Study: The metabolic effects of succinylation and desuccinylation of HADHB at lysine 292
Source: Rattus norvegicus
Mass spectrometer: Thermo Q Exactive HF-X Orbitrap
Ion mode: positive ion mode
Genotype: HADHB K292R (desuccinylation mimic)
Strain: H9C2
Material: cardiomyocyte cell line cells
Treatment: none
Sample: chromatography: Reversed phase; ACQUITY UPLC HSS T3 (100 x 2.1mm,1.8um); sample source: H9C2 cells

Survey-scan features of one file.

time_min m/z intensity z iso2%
1.57 104.0710 1.8e6 - -
1.57 100.1126 1.2e6 - -
1.57 596.9281 6.2e5 - -
1.57 245.0776 6.2e5 - -
1.58 131.9746 1.1e6 - -
1.58 199.1329 6.3e5 - -
1.59 233.1502 1.2e6 - -
1.59 155.1431 5.6e5 - -
1.60 93.6023 3.3e6 - -
1.60 213.1852 7.5e5 - -
1.60 116.1075 7.2e5 - -
1.60 165.9944 5.8e5 - -
1.62 85.0892 3.7e6 - -
1.62 169.1223 1.6e6 - -
1.62 158.0129 1.5e6 - -
1.62 258.1636 1.1e6 - -
1.62 462.1472 5.6e5 - -
1.62 104.0427 5.1e5 - -
1.63 164.0743 3.7e6 - -
1.63 536.1650 1.8e6 - -
1.63 252.1097 1.6e6 - -
1.63 137.0961 8.0e5 - -
1.63 197.1535 7.2e5 - -
1.63 629.9410 7.0e5 - -
1.63 404.0263 6.3e5 - -
1.63 317.1140 6.2e5 - -
1.63 207.6390 6.1e5 - -
1.63 143.0815 5.4e5 - -
1.64 85.0513 7.7e5 - -
1.64 110.0251 6.6e5 - -
1.64 170.0815 6.3e5 - -
1.64 189.1123 5.7e5 - -
1.65 88.1127 8.8e5 - -
1.65 685.1983 6.5e5 - -
1.65 121.0782 6.4e5 - -
1.65 133.1015 5.7e5 - -
1.65 94.5462 5.4e5 - -
1.67 196.0038 2.4e6 - -
1.67 144.0239 1.6e6 - -
1.67 152.0164 1.3e6 - -
1.67 121.1014 1.2e6 - -
1.67 115.0505 1.2e6 - -
1.67 292.2560 8.4e5 - -
1.67 156.1385 5.1e5 - -
1.68 102.6173 1.1e6 - -
1.68 96.9224 9.6e5 - -
1.68 429.0886 9.3e5 - -
1.68 130.1593 8.7e5 - -
1.68 447.1186 7.8e5 - -
1.68 183.1382 6.9e5 - -
1.68 115.0707 5.5e5 - -
1.69 138.0914 2.0e6 - -
1.69 310.1141 1.1e6 - -
1.69 166.1127 9.4e5 - -
1.69 149.0163 7.9e5 - -
1.70 166.0736 4.3e6 - -
1.70 166.0700 4.2e6 - -
1.70 134.0270 3.1e6 - -
1.70 129.1388 2.5e6 - -
1.70 120.0729 1.9e6 - -
1.70 204.0871 1.9e6 - -
1.70 105.0703 1.7e6 - -
1.70 166.0649 1.4e6 - -
1.70 250.1284 1.4e6 - -
1.70 154.9782 7.3e5 - -
1.70 211.1323 6.1e5 - -
1.70 133.0649 5.4e5 - -
1.72 188.0685 3.6e6 - -
1.72 144.0805 2.7e6 - -
1.72 119.0735 1.3e6 - -
1.72 153.9788 1.1e6 - -
1.72 121.0788 9.9e5 - -
1.72 190.0865 9.4e5 - -
1.72 77.0393 8.7e5 - -
1.72 209.0922 8.4e5 - -
1.72 128.1074 7.9e5 - -
1.72 169.0858 7.4e5 - -
1.72 152.0708 6.2e5 - -
1.72 172.0967 5.7e5 - -
1.73 95.0499 8.1e6 1 -
1.73 131.0493 6.1e6 1 -
1.73 91.0549 5.9e6 - -
1.73 149.0600 4.8e6 - -
1.73 324.0686 9.6e5 - -
1.73 251.0473 9.2e5 - -
1.73 297.0826 9.1e5 - -
1.73 206.1469 8.3e5 - -
1.73 151.0756 7.8e5 - -
1.73 300.5114 7.6e5 - -
1.73 148.0754 6.3e5 - -
1.74 185.0494 7.0e6 - -
1.74 118.0653 5.8e6 - -
1.74 201.4613 2.2e6 3 -
1.74 210.0509 1.7e6 - -
1.74 280.0273 1.1e6 - -
1.74 79.0549 9.9e5 - -
1.74 129.0662 9.4e5 - -
1.74 260.1608 9.4e5 - -
1.74 175.0964 8.9e5 - -
1.74 91.5053 8.9e5 - -
1.74 268.9981 8.9e5 - -
1.74 162.0339 8.0e5 - -
1.74 196.0689 6.2e5 - -
1.74 356.0715 5.1e5 - -
1.75 107.0494 5.9e6 - -
1.75 150.0269 3.2e6 - -
1.75 140.0021 3.0e6 - -
1.75 88.0222 2.7e6 - -
1.75 93.0704 2.6e6 - -
1.75 165.0511 2.4e6 - -
1.75 438.9003 1.8e6 3 -
1.75 167.1065 1.4e6 - -
1.75 633.7859 1.1e6 - -
1.75 274.0920 8.9e5 - -
1.75 141.9835 7.2e5 - -
1.77 81.0704 2.5e6 - -
1.77 121.0649 2.3e6 - -
1.77 329.4277 1.5e6 - -
1.77 111.9847 9.9e5 - -
1.77 328.0109 9.4e5 - -
1.77 75.0576 8.8e5 - -
1.77 613.1584 8.5e5 - -
1.77 684.1982 7.5e5 - -
1.77 149.0308 7.4e5 - -
1.77 137.0711 6.8e5 - -
1.77 350.9869 5.8e5 - -
1.78 214.9875 5.9e6 - -
1.78 195.0057 3.0e6 - -
1.78 242.1181 1.5e6 - -
1.78 111.0919 1.3e6 - -
1.78 139.9825 1.2e6 - -
1.78 238.0275 8.0e5 - -
1.79 204.0450 1.0e6 - -
1.79 154.9780 6.9e5 - -
1.79 91.0283 6.3e5 - -
1.79 156.0421 5.9e5 - -
1.80 127.0502 1.6e6 - -
1.80 140.0688 1.2e6 - -
1.80 116.5244 6.6e5 - -
1.80 549.9735 6.4e5 - -
1.80 163.1239 6.3e5 - -
1.80 193.9303 5.2e5 - -
1.80 197.0791 5.1e5 - -
1.82 212.1183 3.9e6 3 -
1.82 280.1292 8.7e5 - -
1.82 219.1114 8.1e5 - -
1.82 684.2078 6.9e5 - -
1.82 462.1472 6.3e5 - -
1.82 170.0814 5.9e5 - -
1.82 165.1276 5.4e5 - -
1.83 109.0453 2.0e6 - -
1.83 177.1020 1.6e6 - -
1.83 343.8653 1.5e6 3 -
1.83 310.8555 1.0e6 - -
1.83 202.9697 7.7e5 - -
1.83 224.0041 6.1e5 - -
1.83 143.0815 5.6e5 - -
1.84 271.6684 2.5e6 2 -
1.84 497.2578 1.0e6 - -
1.84 387.6996 8.3e5 - -
1.84 75.0574 7.5e5 - -
1.84 324.1984 6.9e5 - -
1.84 137.5297 6.7e5 - -
1.84 216.0066 6.0e5 - -
1.84 123.1001 5.0e5 - -
1.85 304.1836 2.2e6 3 -
1.85 99.5317 1.5e6 - -
1.85 180.1176 1.3e6 - -
1.85 337.5415 7.5e5 - -
1.85 394.1344 6.5e5 - -
1.85 241.0496 5.7e5 - -
1.85 251.1412 5.6e5 - -
1.87 172.1697 5.8e5 - -
1.88 175.0965 7.8e5 - -
1.88 305.5223 6.9e5 - -
1.88 596.9281 6.6e5 - -
1.88 597.9078 5.5e5 - -
1.88 356.0717 5.1e5 - -
1.89 122.0968 4.7e6 - -
1.89 253.1440 3.2e6 - -
1.89 257.1604 1.9e6 - -
1.89 684.1982 8.4e5 - -
1.89 348.9904 7.6e5 - -
1.89 135.0441 6.3e5 - -
1.89 332.9337 5.5e5 - -
1.89 224.0923 5.4e5 - -
1.89 234.1337 5.1e5 - -
1.90 267.1088 7.0e6 - -
1.90 262.1733 1.2e6 - -
1.90 231.2074 1.1e6 - -
1.90 401.2127 9.4e5 - -
1.90 75.0575 8.3e5 - -
1.90 257.4101 8.0e5 - -
1.90 105.0339 7.1e5 - -
1.90 109.0765 6.5e5 - -
1.90 91.0282 5.6e5 - -
1.90 101.0714 5.4e5 - -
1.92 208.6475 2.0e6 - -
1.92 181.9929 2.0e6 - -
1.92 195.1145 1.4e6 - -
